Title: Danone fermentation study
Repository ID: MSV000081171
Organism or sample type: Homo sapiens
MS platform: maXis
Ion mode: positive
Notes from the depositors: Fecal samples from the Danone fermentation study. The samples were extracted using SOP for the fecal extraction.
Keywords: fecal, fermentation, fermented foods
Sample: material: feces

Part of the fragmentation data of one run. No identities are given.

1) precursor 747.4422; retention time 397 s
MZ=179.0670|INT=4
MZ=259.0342|INT=3
MZ=315.0970|INT=5
MZ=333.1061|INT=3
MZ=389.1709|INT=7
MZ=445.2327|INT=100
MZ=446.2362|INT=23
MZ=447.2389|INT=4

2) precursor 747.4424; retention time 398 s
MZ=179.0673|INT=2
MZ=259.0333|INT=3
MZ=315.0959|INT=4
MZ=333.1049|INT=3
MZ=389.1702|INT=7
MZ=445.2328|INT=100
MZ=446.2364|INT=21
MZ=447.2386|INT=4

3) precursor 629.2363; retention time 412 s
MZ=89.0606|INT=4
MZ=163.0740|INT=3
MZ=261.1086|INT=20
MZ=287.0799|INT=3
MZ=325.1979|INT=5
MZ=409.1239|INT=14
MZ=410.1297|INT=4
MZ=507.2034|INT=5
MZ=627.3241|INT=3
MZ=629.2380|INT=100

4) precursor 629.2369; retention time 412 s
MZ=177.1100|INT=3
MZ=261.1082|INT=19
MZ=311.2520|INT=3
MZ=325.1992|INT=5
MZ=337.1036|INT=5
MZ=409.1267|INT=16
MZ=507.1974|INT=5
MZ=557.6347|INT=2
MZ=626.3467|INT=3
MZ=629.2372|INT=100

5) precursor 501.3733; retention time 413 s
MZ=160.0801|INT=2
MZ=209.1223|INT=2
MZ=273.1747|INT=2
MZ=359.1348|INT=2
MZ=385.1282|INT=2
MZ=498.2754|INT=2
MZ=498.3195|INT=2
MZ=499.2747|INT=5
MZ=499.3763|INT=54
MZ=501.3754|INT=100

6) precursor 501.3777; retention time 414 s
MZ=190.1090|INT=2
MZ=195.9360|INT=2
MZ=244.1618|INT=2
MZ=330.2396|INT=2
MZ=430.9119|INT=2
MZ=457.3413|INT=2
MZ=485.3437|INT=2
MZ=498.3270|INT=2
MZ=499.3687|INT=26
MZ=501.3766|INT=100

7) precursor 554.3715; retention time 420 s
MZ=85.1003|INT=2
MZ=107.0896|INT=3
MZ=175.1209|INT=2
MZ=187.1294|INT=3
MZ=215.1364|INT=4
MZ=337.1117|INT=3
MZ=385.0123|INT=2
MZ=552.3300|INT=4
MZ=552.4183|INT=4
MZ=554.3721|INT=100

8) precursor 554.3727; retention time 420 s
MZ=117.0903|INT=5
MZ=127.0799|INT=3
MZ=133.0859|INT=2
MZ=175.1325|INT=6
MZ=184.0738|INT=3
MZ=215.1211|INT=2
MZ=523.2814|INT=2
MZ=551.2765|INT=11
MZ=552.2666|INT=6
MZ=554.3701|INT=100

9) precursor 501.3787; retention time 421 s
MZ=226.9504|INT=1
MZ=245.1589|INT=1
MZ=254.9001|INT=1
MZ=260.1422|INT=1
MZ=358.8616|INT=1
MZ=452.3337|INT=1
MZ=485.0165|INT=1
MZ=499.3294|INT=1
MZ=499.3735|INT=14
MZ=501.3755|INT=100

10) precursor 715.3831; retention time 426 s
MZ=83.0515|INT=4
MZ=305.1808|INT=4
MZ=337.1031|INT=100
MZ=338.1089|INT=33
MZ=365.1353|INT=4
MZ=373.2003|INT=4
MZ=401.2639|INT=23
MZ=711.4116|INT=5
MZ=712.4348|INT=4
MZ=713.4223|INT=5

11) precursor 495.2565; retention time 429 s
MZ=133.0785|INT=5
MZ=149.1362|INT=5
MZ=177.1318|INT=5
MZ=226.8617|INT=6
MZ=233.0371|INT=5
MZ=439.1893|INT=13
MZ=480.3741|INT=9
MZ=493.2197|INT=6
MZ=493.3357|INT=17
MZ=495.2563|INT=100

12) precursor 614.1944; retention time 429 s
MZ=453.1125|INT=59
MZ=454.1131|INT=24
MZ=455.1106|INT=31
MZ=467.1265|INT=29
MZ=482.1489|INT=21
MZ=484.1490|INT=24
MZ=555.1815|INT=98
MZ=557.1761|INT=41
MZ=585.1583|INT=15
MZ=614.1948|INT=100

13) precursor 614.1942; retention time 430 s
MZ=453.1139|INT=70
MZ=454.1101|INT=25
MZ=455.1074|INT=36
MZ=482.1582|INT=24
MZ=555.1797|INT=79
MZ=556.1874|INT=40
MZ=557.1794|INT=40
MZ=558.1798|INT=19
MZ=585.1568|INT=22
MZ=614.1934|INT=100

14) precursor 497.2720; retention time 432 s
MZ=269.1402|INT=3
MZ=329.0867|INT=3
MZ=365.1954|INT=14
MZ=385.1425|INT=6
MZ=393.1811|INT=5
MZ=441.2084|INT=14
MZ=442.2050|INT=4
MZ=495.2613|INT=32
MZ=495.3388|INT=11
MZ=497.2728|INT=100

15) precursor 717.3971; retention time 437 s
MZ=337.1038|INT=100
MZ=338.1086|INT=13
MZ=403.2824|INT=13
MZ=404.2828|INT=2
MZ=714.4720|INT=4
MZ=715.4468|INT=2
MZ=715.4823|INT=2

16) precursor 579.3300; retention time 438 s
MZ=180.9893|INT=62
MZ=188.9939|INT=16
MZ=198.9990|INT=17
MZ=216.9884|INT=30
MZ=235.0009|INT=55
MZ=244.9855|INT=26
MZ=262.9948|INT=100
MZ=449.1934|INT=30
MZ=505.2557|INT=29
MZ=579.3332|INT=75

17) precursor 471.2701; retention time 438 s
MZ=172.9263|INT=3
MZ=209.1535|INT=2
MZ=341.2906|INT=2
MZ=366.0820|INT=2
MZ=403.2818|INT=100
MZ=404.2808|INT=15
MZ=405.2962|INT=4
MZ=412.3376|INT=3
MZ=451.2875|INT=2
MZ=468.3153|INT=2

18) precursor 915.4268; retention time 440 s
MZ=179.0694|INT=8
MZ=259.0355|INT=5
MZ=315.0989|INT=11
MZ=527.2325|INT=4
MZ=545.2444|INT=5
MZ=601.3113|INT=100
MZ=602.3153|INT=39
MZ=603.3212|INT=4
MZ=677.9788|INT=8
MZ=789.9922|INT=7

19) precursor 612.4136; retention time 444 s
MZ=200.9552|INT=4
MZ=273.1831|INT=4
MZ=539.2411|INT=3
MZ=608.8863|INT=4
MZ=609.3372|INT=6
MZ=609.3810|INT=5
MZ=609.4202|INT=4
MZ=609.9312|INT=3
MZ=610.4094|INT=4
MZ=612.4146|INT=100

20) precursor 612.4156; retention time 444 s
MZ=147.1183|INT=3
MZ=175.1347|INT=3
MZ=299.1240|INT=3
MZ=337.1113|INT=3
MZ=539.2632|INT=4
MZ=608.9363|INT=3
MZ=609.3359|INT=3
MZ=609.4074|INT=6
MZ=610.4425|INT=4
MZ=612.4132|INT=100

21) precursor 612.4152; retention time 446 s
MZ=117.0900|INT=4
MZ=186.1196|INT=3
MZ=215.1440|INT=2
MZ=233.1783|INT=2
MZ=244.1730|INT=1
MZ=608.8750|INT=3
MZ=609.3416|INT=2
MZ=609.4057|INT=2
MZ=610.4367|INT=1
MZ=612.4166|INT=100

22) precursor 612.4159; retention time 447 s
MZ=159.0206|INT=3
MZ=177.0298|INT=3
MZ=209.0539|INT=3
MZ=269.1325|INT=3
MZ=311.7250|INT=3
MZ=582.3393|INT=3
MZ=609.3339|INT=8
MZ=609.8676|INT=2
MZ=610.3373|INT=4
MZ=612.4147|INT=100

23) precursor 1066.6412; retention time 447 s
MZ=365.2476|INT=7
MZ=476.2851|INT=5
MZ=498.2706|INT=6
MZ=724.4565|INT=12
MZ=725.4526|INT=12
MZ=729.3943|INT=9
MZ=1048.6289|INT=13
MZ=1049.6335|INT=6
MZ=1063.6379|INT=6
MZ=1066.6416|INT=100

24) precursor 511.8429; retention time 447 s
MZ=86.0953|INT=66
MZ=87.0421|INT=44
MZ=142.0230|INT=75
MZ=227.1761|INT=41
MZ=310.2356|INT=39
MZ=338.2305|INT=99
MZ=509.2752|INT=58
MZ=509.3503|INT=88
MZ=509.5793|INT=55
MZ=510.3421|INT=100

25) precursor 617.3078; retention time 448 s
MZ=167.0689|INT=12
MZ=216.9218|INT=11
MZ=259.0331|INT=11
MZ=269.1331|INT=14
MZ=315.0978|INT=13
MZ=345.2352|INT=10
MZ=614.4102|INT=12
MZ=615.4330|INT=12
MZ=615.4715|INT=12
MZ=617.3089|INT=100

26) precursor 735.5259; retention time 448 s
MZ=203.1457|INT=6
MZ=308.0956|INT=7
MZ=311.2235|INT=5
MZ=531.3315|INT=6
MZ=559.3799|INT=5
MZ=596.4499|INT=6
MZ=732.4181|INT=6
MZ=732.4706|INT=9
MZ=732.5271|INT=10
MZ=735.5295|INT=100

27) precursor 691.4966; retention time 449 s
MZ=184.0653|INT=2
MZ=207.2190|INT=2
MZ=226.9546|INT=4
MZ=337.1060|INT=4
MZ=338.1032|INT=2
MZ=338.1774|INT=3
MZ=534.2293|INT=2
MZ=620.8588|INT=2
MZ=689.4694|INT=4
MZ=691.4967|INT=100

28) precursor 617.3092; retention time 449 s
MZ=186.9130|INT=8
MZ=195.0639|INT=8
MZ=269.1366|INT=6
MZ=315.0903|INT=8
MZ=561.2432|INT=7
MZ=613.4152|INT=7
MZ=613.9151|INT=12
MZ=615.2552|INT=5
MZ=615.4490|INT=6
MZ=617.3048|INT=100

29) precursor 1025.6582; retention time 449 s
MZ=201.1233|INT=18
MZ=227.1746|INT=9
MZ=328.1860|INT=10
MZ=338.2348|INT=8
MZ=356.2433|INT=8
MZ=441.2719|INT=9
MZ=685.4610|INT=15
MZ=1022.6766|INT=100
MZ=1023.6833|INT=53
MZ=1025.6609|INT=37

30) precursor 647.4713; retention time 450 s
MZ=196.1004|INT=3
MZ=300.2057|INT=3
MZ=337.1033|INT=38
MZ=338.1065|INT=5
MZ=345.2416|INT=3
MZ=583.3967|INT=3
MZ=612.4197|INT=4
MZ=644.3941|INT=3
MZ=645.4587|INT=3
MZ=647.4700|INT=100

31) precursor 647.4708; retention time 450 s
MZ=206.1437|INT=3
MZ=221.1286|INT=3
MZ=337.1036|INT=54
MZ=338.1023|INT=3
MZ=365.1489|INT=4
MZ=581.3883|INT=3
MZ=644.4010|INT=3
MZ=645.3951|INT=4
MZ=645.9263|INT=3
MZ=647.4709|INT=100

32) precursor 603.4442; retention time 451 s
MZ=81.0328|INT=4
MZ=310.2787|INT=3
MZ=325.1952|INT=4
MZ=365.1397|INT=4
MZ=499.2337|INT=3
MZ=601.2744|INT=5
MZ=601.3202|INT=5
MZ=601.3646|INT=3
MZ=601.4279|INT=7
MZ=603.4449|INT=100

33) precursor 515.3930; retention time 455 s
MZ=128.9544|INT=3
MZ=200.9538|INT=3
MZ=239.1835|INT=3
MZ=257.2501|INT=2
MZ=382.2858|INT=3
MZ=476.4632|INT=3
MZ=496.3776|INT=3
MZ=513.3177|INT=4
MZ=513.3522|INT=11
MZ=515.3889|INT=100

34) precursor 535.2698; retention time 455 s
MZ=405.2061|INT=9
MZ=419.2211|INT=10
MZ=420.2348|INT=6
MZ=433.2040|INT=10
MZ=434.2442|INT=6
MZ=435.2455|INT=7
MZ=447.2231|INT=16
MZ=449.2292|INT=7
MZ=507.2713|INT=7
MZ=535.2695|INT=100

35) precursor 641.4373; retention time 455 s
MZ=117.0888|INT=3
MZ=175.1308|INT=3
MZ=186.1204|INT=4
MZ=215.1537|INT=3
MZ=244.1639|INT=3
MZ=325.1982|INT=9
MZ=337.1018|INT=8
MZ=563.3665|INT=3
MZ=639.4188|INT=4
MZ=641.4368|INT=100

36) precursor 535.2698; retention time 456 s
MZ=405.2111|INT=6
MZ=420.2181|INT=4
MZ=434.2525|INT=7
MZ=435.2444|INT=9
MZ=447.2142|INT=9
MZ=448.2194|INT=6
MZ=449.2411|INT=5
MZ=507.2386|INT=4
MZ=507.2879|INT=7
MZ=535.2703|INT=100

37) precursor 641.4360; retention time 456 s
MZ=117.0846|INT=3
MZ=175.1303|INT=5
MZ=215.1457|INT=3
MZ=273.1883|INT=2
MZ=325.1951|INT=10
MZ=337.1028|INT=4
MZ=371.2378|INT=3
MZ=638.9524|INT=2
MZ=639.4484|INT=2
MZ=641.4349|INT=100

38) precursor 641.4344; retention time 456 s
MZ=117.0889|INT=4
MZ=118.0921|INT=1
MZ=175.1329|INT=5
MZ=215.1456|INT=5
MZ=325.1973|INT=3
MZ=337.1059|INT=3
MZ=630.4622|INT=2
MZ=638.9607|INT=2
MZ=639.4557|INT=2
MZ=641.4359|INT=100

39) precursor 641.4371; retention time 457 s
MZ=117.0920|INT=3
MZ=186.1231|INT=2
MZ=215.1402|INT=2
MZ=244.1619|INT=4
MZ=305.1418|INT=2
MZ=325.1996|INT=4
MZ=621.4255|INT=2
MZ=630.9468|INT=3
MZ=638.9562|INT=2
MZ=641.4373|INT=100

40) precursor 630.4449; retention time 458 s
MZ=81.0303|INT=58
MZ=99.0811|INT=43
MZ=117.0903|INT=86
MZ=175.1347|INT=68
MZ=186.1236|INT=100
MZ=215.1462|INT=56
MZ=237.2311|INT=38
MZ=244.1659|INT=96
MZ=327.2258|INT=86
MZ=597.3464|INT=54

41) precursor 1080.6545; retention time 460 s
MZ=286.1148|INT=4
MZ=498.2660|INT=5
MZ=698.4940|INT=4
MZ=720.4743|INT=3
MZ=738.4781|INT=10
MZ=739.4901|INT=3
MZ=764.4857|INT=3
MZ=1058.6697|INT=4
MZ=1062.6426|INT=6
MZ=1080.6537|INT=100

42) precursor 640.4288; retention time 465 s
MZ=325.1993|INT=11
MZ=333.2824|INT=5
MZ=337.1034|INT=15
MZ=338.1164|INT=5
MZ=571.3948|INT=6
MZ=601.1669|INT=6
MZ=637.4310|INT=9
MZ=638.3984|INT=5
MZ=638.4501|INT=6
MZ=640.4272|INT=100

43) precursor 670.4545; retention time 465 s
MZ=227.1349|INT=8
MZ=264.9199|INT=5
MZ=365.1359|INT=9
MZ=415.2346|INT=6
MZ=662.4819|INT=6
MZ=667.3345|INT=7
MZ=667.5102|INT=11
MZ=668.4539|INT=8
MZ=668.5146|INT=9
MZ=670.4586|INT=100

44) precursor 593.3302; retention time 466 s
MZ=87.0461|INT=6
MZ=249.1514|INT=9
MZ=481.2018|INT=7
MZ=537.2595|INT=12
MZ=590.3600|INT=9
MZ=590.4063|INT=13
MZ=591.3317|INT=10
MZ=591.3769|INT=11
MZ=591.4283|INT=11
MZ=593.3307|INT=100

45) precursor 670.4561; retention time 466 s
MZ=144.0282|INT=3
MZ=269.1274|INT=3
MZ=543.4637|INT=3
MZ=659.4429|INT=4
MZ=667.4300|INT=4
MZ=667.5134|INT=5
MZ=667.9845|INT=6
MZ=668.4902|INT=6
MZ=668.9484|INT=3
MZ=670.4561|INT=100

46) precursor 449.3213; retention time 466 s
MZ=109.1012|INT=4
MZ=187.0351|INT=3
MZ=241.8701|INT=4
MZ=256.9608|INT=3
MZ=313.0125|INT=5
MZ=341.2673|INT=5
MZ=432.3548|INT=5
MZ=447.2375|INT=4
MZ=447.3115|INT=9
MZ=449.3258|INT=100

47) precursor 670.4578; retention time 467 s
MZ=117.0903|INT=6
MZ=175.1331|INT=2
MZ=273.2045|INT=2
MZ=325.2066|INT=3
MZ=667.4509|INT=3
MZ=667.9824|INT=5
MZ=668.4236|INT=3
MZ=668.4774|INT=7
MZ=668.5292|INT=2
MZ=670.4561|INT=100

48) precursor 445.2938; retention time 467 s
MZ=90.9765|INT=7
MZ=95.0848|INT=7
MZ=139.0372|INT=5
MZ=156.1288|INT=6
MZ=160.0348|INT=5
MZ=443.1506|INT=5
MZ=443.2733|INT=6
MZ=443.3246|INT=7
MZ=443.3488|INT=7
MZ=445.2905|INT=100

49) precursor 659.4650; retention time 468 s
MZ=99.0771|INT=17
MZ=117.0891|INT=100
MZ=139.0746|INT=18
MZ=175.1315|INT=22
MZ=186.1184|INT=45
MZ=215.1432|INT=36
MZ=233.1743|INT=24
MZ=273.1865|INT=33
MZ=291.2093|INT=20
MZ=331.2298|INT=16

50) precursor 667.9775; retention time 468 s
MZ=117.0892|INT=52
MZ=175.1318|INT=39
MZ=186.1218|INT=73
MZ=244.1667|INT=65
MZ=331.2211|INT=24
MZ=597.4091|INT=100
MZ=659.9691|INT=31
MZ=664.4602|INT=40
MZ=665.4458|INT=58
MZ=667.9803|INT=51

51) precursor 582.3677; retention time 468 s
MZ=87.0438|INT=8
MZ=184.0704|INT=5
MZ=229.1426|INT=7
MZ=258.1602|INT=5
MZ=316.7178|INT=5
MZ=545.3674|INT=5
MZ=579.8920|INT=9
MZ=580.4279|INT=9
MZ=580.4833|INT=5
MZ=582.3669|INT=100

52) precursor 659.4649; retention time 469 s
MZ=81.0296|INT=19
MZ=117.0907|INT=100
MZ=175.1341|INT=52
MZ=186.1255|INT=74
MZ=215.1431|INT=82
MZ=233.1772|INT=41
MZ=244.1692|INT=31
MZ=273.1881|INT=23
MZ=626.3695|INT=21
MZ=657.4271|INT=22

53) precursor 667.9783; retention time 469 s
MZ=81.0298|INT=63
MZ=175.1357|INT=61
MZ=233.1711|INT=43
MZ=357.2601|INT=41
MZ=365.1367|INT=34
MZ=597.4105|INT=100
MZ=598.4066|INT=48
MZ=619.3999|INT=42
MZ=665.4365|INT=81
MZ=667.9773|INT=60

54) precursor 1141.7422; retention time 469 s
MZ=226.9479|INT=8
MZ=437.1737|INT=4
MZ=1065.8397|INT=5
MZ=1095.7396|INT=10
MZ=1096.7511|INT=5
MZ=1137.7843|INT=5
MZ=1137.8146|INT=6
MZ=1138.5795|INT=9
MZ=1138.7988|INT=5
MZ=1141.7448|INT=100

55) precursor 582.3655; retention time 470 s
MZ=87.0361|INT=6
MZ=203.1303|INT=6
MZ=226.9491|INT=7
MZ=342.2044|INT=6
MZ=362.9240|INT=5
MZ=559.3743|INT=11
MZ=562.4148|INT=6
MZ=579.8931|INT=9
MZ=580.4003|INT=8
MZ=582.3691|INT=100

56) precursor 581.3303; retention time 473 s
MZ=97.1010|INT=6
MZ=135.1179|INT=6
MZ=181.0985|INT=6
MZ=258.1617|INT=7
MZ=283.8917|INT=6
MZ=407.1979|INT=6
MZ=507.2520|INT=8
MZ=525.2697|INT=8
MZ=579.3414|INT=9
MZ=581.3314|INT=100

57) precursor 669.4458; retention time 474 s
MZ=244.1635|INT=10
MZ=273.1858|INT=15
MZ=365.1323|INT=10
MZ=407.2162|INT=17
MZ=418.7992|INT=8
MZ=544.2479|INT=8
MZ=617.3005|INT=8
MZ=666.4366|INT=11
MZ=667.4309|INT=14
MZ=669.4474|INT=100

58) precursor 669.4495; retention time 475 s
MZ=226.9593|INT=6
MZ=277.0711|INT=4
MZ=407.1986|INT=10
MZ=525.5028|INT=5
MZ=666.4519|INT=6
MZ=666.5131|INT=6
MZ=666.9794|INT=6
MZ=667.4114|INT=9
MZ=667.4988|INT=6
MZ=669.4527|INT=100

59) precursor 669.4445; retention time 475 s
MZ=117.0911|INT=14
MZ=243.1590|INT=7
MZ=330.2240|INT=6
MZ=407.2107|INT=7
MZ=525.5016|INT=6
MZ=666.9733|INT=5
MZ=667.4253|INT=5
MZ=667.4705|INT=8
MZ=667.5154|INT=9
MZ=669.4476|INT=100

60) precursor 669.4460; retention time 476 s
MZ=175.1311|INT=9
MZ=214.1354|INT=4
MZ=347.1807|INT=4
MZ=525.5080|INT=7
MZ=666.4502|INT=9
MZ=666.5154|INT=6
MZ=666.9694|INT=8
MZ=667.3972|INT=4
MZ=667.4795|INT=14
MZ=669.4527|INT=100

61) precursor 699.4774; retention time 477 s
MZ=215.1447|INT=3
MZ=226.9508|INT=5
MZ=337.0993|INT=4
MZ=338.1225|INT=3
MZ=498.9315|INT=3
MZ=540.4537|INT=6
MZ=696.4351|INT=3
MZ=697.0015|INT=7
MZ=697.4120|INT=3
MZ=699.4772|INT=100

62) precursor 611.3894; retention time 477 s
MZ=87.0446|INT=17
MZ=200.1215|INT=9
MZ=200.9487|INT=6
MZ=226.9562|INT=8
MZ=425.3432|INT=6
MZ=608.9092|INT=17
MZ=609.4107|INT=6
MZ=609.4660|INT=7
MZ=609.8838|INT=6
MZ=611.3889|INT=100

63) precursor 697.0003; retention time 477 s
MZ=117.0893|INT=86
MZ=226.9526|INT=56
MZ=294.9420|INT=67
MZ=488.8664|INT=58
MZ=689.4836|INT=94
MZ=689.5185|INT=72
MZ=694.3907|INT=59
MZ=695.3706|INT=64
MZ=695.4464|INT=63
MZ=695.4906|INT=100

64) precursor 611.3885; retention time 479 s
MZ=87.0459|INT=9
MZ=200.1261|INT=4
MZ=203.1292|INT=4
MZ=336.9331|INT=4
MZ=588.3824|INT=5
MZ=608.0463|INT=5
MZ=608.3895|INT=7
MZ=608.9084|INT=6
MZ=609.3346|INT=4
MZ=611.3889|INT=100

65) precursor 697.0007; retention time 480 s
MZ=117.0890|INT=70
MZ=175.1359|INT=41
MZ=215.1458|INT=45
MZ=244.1669|INT=61
MZ=273.1892|INT=55
MZ=505.3306|INT=27
MZ=564.3902|INT=31
MZ=688.9954|INT=41
MZ=695.4155|INT=30
MZ=697.0033|INT=100

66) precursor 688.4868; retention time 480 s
MZ=101.0966|INT=25
MZ=115.0763|INT=30
MZ=117.0894|INT=100
MZ=175.1290|INT=33
MZ=186.1246|INT=43
MZ=215.1448|INT=34
MZ=233.1714|INT=32
MZ=244.1628|INT=52
MZ=331.2140|INT=26
MZ=679.4695|INT=24

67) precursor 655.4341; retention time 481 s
MZ=115.0762|INT=8
MZ=337.1034|INT=17
MZ=338.1082|INT=25
MZ=585.4091|INT=59
MZ=586.4244|INT=14
MZ=607.4009|INT=12
MZ=652.7504|INT=13
MZ=653.4125|INT=10
MZ=653.4835|INT=8
MZ=655.4339|INT=100

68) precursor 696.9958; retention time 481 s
MZ=115.0762|INT=42
MZ=117.0866|INT=61
MZ=175.1333|INT=33
MZ=273.1783|INT=35
MZ=505.3395|INT=50
MZ=585.4102|INT=36
MZ=689.5076|INT=38
MZ=693.4785|INT=33
MZ=695.4485|INT=33
MZ=696.9913|INT=100

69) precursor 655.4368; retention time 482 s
MZ=337.1029|INT=31
MZ=338.1085|INT=29
MZ=585.4125|INT=46
MZ=586.4176|INT=13
MZ=607.4000|INT=12
MZ=608.3935|INT=13
MZ=652.3954|INT=12
MZ=652.4439|INT=10
MZ=653.4216|INT=12
MZ=655.4377|INT=100

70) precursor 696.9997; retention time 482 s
MZ=117.0908|INT=35
MZ=175.1294|INT=28
MZ=302.2104|INT=48
MZ=311.3017|INT=33
MZ=389.2545|INT=36
MZ=688.9933|INT=27
MZ=693.4603|INT=38
MZ=694.5441|INT=30
MZ=695.4931|INT=32
MZ=697.0057|INT=100

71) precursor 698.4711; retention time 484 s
MZ=117.0907|INT=12
MZ=158.9610|INT=8
MZ=226.9480|INT=7
MZ=244.1631|INT=8
MZ=337.0963|INT=11
MZ=387.2520|INT=7
MZ=447.2921|INT=9
MZ=559.3672|INT=6
MZ=695.3639|INT=7
MZ=698.4710|INT=100

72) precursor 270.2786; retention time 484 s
MZ=183.0617|INT=5
MZ=205.0781|INT=5
MZ=226.2591|INT=6
MZ=270.2816|INT=100

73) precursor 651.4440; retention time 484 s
MZ=291.2107|INT=5
MZ=337.1041|INT=100
MZ=338.1069|INT=12
MZ=375.2680|INT=4
MZ=428.3330|INT=4
MZ=444.7766|INT=4
MZ=585.4142|INT=6
MZ=648.4455|INT=6
MZ=649.4361|INT=16
MZ=651.4516|INT=25

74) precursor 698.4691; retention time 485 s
MZ=331.2241|INT=6
MZ=337.1130|INT=5
MZ=340.2303|INT=7
MZ=362.9271|INT=6
MZ=445.2815|INT=4
MZ=688.4920|INT=6
MZ=695.4684|INT=12
MZ=696.5239|INT=8
MZ=696.9446|INT=4
MZ=698.4720|INT=100

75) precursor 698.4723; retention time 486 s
MZ=81.0707|INT=7
MZ=159.0809|INT=4
MZ=231.0746|INT=5
MZ=664.9443|INT=4
MZ=694.4536|INT=5
MZ=695.4119|INT=10
MZ=695.4717|INT=8
MZ=695.9884|INT=7
MZ=696.4772|INT=7
MZ=698.4696|INT=100

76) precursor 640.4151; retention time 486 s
MZ=81.0308|INT=34
MZ=87.0433|INT=72
MZ=325.2000|INT=50
MZ=326.2020|INT=28
MZ=337.1057|INT=39
MZ=637.3656|INT=100
MZ=637.4619|INT=31
MZ=637.9415|INT=32
MZ=638.3652|INT=62
MZ=638.4330|INT=25

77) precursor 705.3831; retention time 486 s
MZ=158.9655|INT=14
MZ=365.1389|INT=52
MZ=366.1497|INT=12
MZ=447.1971|INT=15
MZ=637.3652|INT=21
MZ=702.4912|INT=12
MZ=702.9695|INT=14
MZ=703.4506|INT=19
MZ=703.5239|INT=23
MZ=705.3866|INT=100

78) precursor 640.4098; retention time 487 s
MZ=87.0443|INT=15
MZ=200.1225|INT=5
MZ=337.1009|INT=7
MZ=597.4099|INT=10
MZ=637.3699|INT=38
MZ=637.9363|INT=9
MZ=638.2083|INT=5
MZ=638.3682|INT=13
MZ=638.4319|INT=8
MZ=640.4078|INT=100

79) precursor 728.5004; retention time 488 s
MZ=175.1329|INT=4
MZ=184.8903|INT=5
MZ=337.1109|INT=5
MZ=724.6031|INT=20
MZ=725.4891|INT=7
MZ=725.6028|INT=11
MZ=726.0189|INT=5
MZ=726.4789|INT=4
MZ=726.5250|INT=5
MZ=728.5006|INT=100

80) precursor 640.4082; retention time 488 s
MZ=87.0446|INT=11
MZ=229.1435|INT=3
MZ=325.2067|INT=3
MZ=617.3978|INT=4
MZ=637.3701|INT=4
MZ=637.4553|INT=3
MZ=637.9266|INT=9
MZ=638.3852|INT=3
MZ=638.4353|INT=9
MZ=640.4106|INT=100

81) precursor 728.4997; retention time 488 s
MZ=117.0918|INT=5
MZ=186.1169|INT=3
MZ=724.4777|INT=3
MZ=724.6043|INT=16
MZ=725.4993|INT=4
MZ=725.6093|INT=9
MZ=726.0251|INT=3
MZ=726.5238|INT=4
MZ=726.6113|INT=4
MZ=728.5001|INT=100

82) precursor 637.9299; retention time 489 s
MZ=87.0431|INT=100
MZ=200.1172|INT=31
MZ=224.2036|INT=25
MZ=226.9498|INT=38
MZ=313.2805|INT=26
MZ=363.9287|INT=27
MZ=635.4026|INT=30
MZ=635.9478|INT=24
MZ=636.3962|INT=26
MZ=637.9394|INT=65

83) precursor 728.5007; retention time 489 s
MZ=175.1347|INT=2
MZ=244.1714|INT=2
MZ=717.4896|INT=2
MZ=724.6085|INT=4
MZ=724.9754|INT=2
MZ=725.3883|INT=2
MZ=725.6063|INT=2
MZ=726.0238|INT=8
MZ=726.5228|INT=5
MZ=728.4985|INT=100

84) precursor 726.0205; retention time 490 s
MZ=117.0921|INT=14
MZ=175.1336|INT=11
MZ=593.3329|INT=16
MZ=667.3318|INT=12
MZ=722.4861|INT=11
MZ=723.3972|INT=79
MZ=723.6036|INT=100
MZ=724.3942|INT=37
MZ=724.4689|INT=23
MZ=726.0269|INT=37

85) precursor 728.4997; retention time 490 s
MZ=117.0908|INT=2
MZ=175.1342|INT=1
MZ=331.2244|INT=1
MZ=717.5151|INT=1
MZ=724.9785|INT=1
MZ=725.4786|INT=3
MZ=725.8390|INT=1
MZ=726.0223|INT=9
MZ=726.5207|INT=6
MZ=728.4997|INT=100

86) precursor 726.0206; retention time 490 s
MZ=117.0934|INT=51
MZ=186.1241|INT=36
MZ=621.3201|INT=55
MZ=723.3923|INT=100
MZ=723.4807|INT=41
MZ=723.5276|INT=36
MZ=723.6027|INT=75
MZ=724.3919|INT=69
MZ=724.4677|INT=88
MZ=726.0194|INT=97

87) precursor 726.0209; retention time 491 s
MZ=117.0907|INT=42
MZ=175.1326|INT=42
MZ=505.3367|INT=37
MZ=717.5094|INT=40
MZ=723.3951|INT=100
MZ=723.4989|INT=37
MZ=723.6059|INT=45
MZ=724.4126|INT=33
MZ=724.4630|INT=60
MZ=726.0198|INT=79

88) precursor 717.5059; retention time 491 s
MZ=99.0813|INT=34
MZ=117.0923|INT=66
MZ=175.1306|INT=58
MZ=186.1281|INT=100
MZ=215.1467|INT=75
MZ=233.1756|INT=27
MZ=244.1655|INT=43
MZ=273.1838|INT=34
MZ=505.3362|INT=28
MZ=715.4847|INT=29

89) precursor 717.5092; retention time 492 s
MZ=99.0841|INT=26
MZ=117.0904|INT=100
MZ=175.1334|INT=59
MZ=186.1250|INT=60
MZ=215.1414|INT=46
MZ=244.1671|INT=39
MZ=273.1851|INT=31
MZ=302.2060|INT=29
MZ=390.2546|INT=25
MZ=717.5094|INT=23

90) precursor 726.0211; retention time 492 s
MZ=81.0312|INT=30
MZ=117.0915|INT=39
MZ=233.1759|INT=33
MZ=244.1637|INT=40
MZ=545.3613|INT=28
MZ=723.3900|INT=100
MZ=723.6023|INT=61
MZ=724.4110|INT=81
MZ=724.4707|INT=76
MZ=726.0204|INT=61

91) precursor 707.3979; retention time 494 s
MZ=233.1717|INT=17
MZ=262.1984|INT=12
MZ=365.1346|INT=37
MZ=651.3208|INT=15
MZ=703.6437|INT=13
MZ=705.4071|INT=12
MZ=705.4558|INT=19
MZ=705.5159|INT=22
MZ=705.6312|INT=12
MZ=707.3961|INT=100

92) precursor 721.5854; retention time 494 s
MZ=115.0733|INT=26
MZ=117.0921|INT=25
MZ=186.1246|INT=42
MZ=215.1434|INT=43
MZ=233.1744|INT=24
MZ=244.1661|INT=24
MZ=447.2859|INT=23
MZ=599.4254|INT=23
MZ=719.4955|INT=22
MZ=721.5808|INT=100

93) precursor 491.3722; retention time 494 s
MZ=181.0779|INT=6
MZ=216.9261|INT=7
MZ=235.1294|INT=65
MZ=236.1329|INT=6
MZ=249.1575|INT=7
MZ=257.1527|INT=6
MZ=488.3572|INT=9
MZ=489.3268|INT=15
MZ=489.4619|INT=7
MZ=491.3723|INT=100

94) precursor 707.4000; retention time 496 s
MZ=175.1316|INT=3
MZ=365.1284|INT=6
MZ=505.2831|INT=3
MZ=577.2693|INT=3
MZ=651.3376|INT=6
MZ=652.3439|INT=4
MZ=703.9502|INT=2
MZ=705.4496|INT=5
MZ=705.5211|INT=3
MZ=707.3998|INT=100

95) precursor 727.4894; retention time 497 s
MZ=87.0451|INT=5
MZ=185.1129|INT=6
MZ=599.4283|INT=10
MZ=717.5391|INT=5
MZ=724.3912|INT=8
MZ=724.4775|INT=11
MZ=724.9728|INT=6
MZ=725.4788|INT=7
MZ=725.5140|INT=7
MZ=727.4934|INT=100

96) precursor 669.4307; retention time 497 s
MZ=87.0439|INT=7
MZ=90.9761|INT=6
MZ=203.1287|INT=4
MZ=365.1407|INT=4
MZ=599.4294|INT=36
MZ=600.4327|INT=17
MZ=621.4118|INT=9
MZ=666.9568|INT=11
MZ=667.4454|INT=7
MZ=669.4330|INT=100

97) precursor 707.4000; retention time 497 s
MZ=337.1070|INT=10
MZ=365.1355|INT=12
MZ=419.2461|INT=4
MZ=505.2922|INT=4
MZ=651.3344|INT=10
MZ=652.3337|INT=5
MZ=653.3361|INT=8
MZ=703.9409|INT=4
MZ=705.4704|INT=7
MZ=707.3992|INT=100

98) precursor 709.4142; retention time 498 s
MZ=337.1058|INT=4
MZ=365.1368|INT=3
MZ=579.2685|INT=2
MZ=651.3298|INT=2
MZ=653.3542|INT=8
MZ=654.3571|INT=3
MZ=706.4909|INT=3
MZ=707.3997|INT=24
MZ=707.4695|INT=5
MZ=709.4132|INT=100

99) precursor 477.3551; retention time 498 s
MZ=126.0288|INT=2
MZ=161.1342|INT=2
MZ=174.0033|INT=1
MZ=185.1317|INT=2
MZ=189.1763|INT=2
MZ=318.1883|INT=2
MZ=337.1056|INT=2
MZ=475.3405|INT=5
MZ=475.8155|INT=2
MZ=477.3545|INT=100

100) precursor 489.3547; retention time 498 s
MZ=226.9549|INT=20
MZ=233.1175|INT=51
MZ=234.1172|INT=7
MZ=235.1225|INT=8
MZ=335.2754|INT=6
MZ=361.2048|INT=7
MZ=487.3299|INT=11
MZ=487.3634|INT=11
MZ=487.8382|INT=7
MZ=489.3504|INT=100
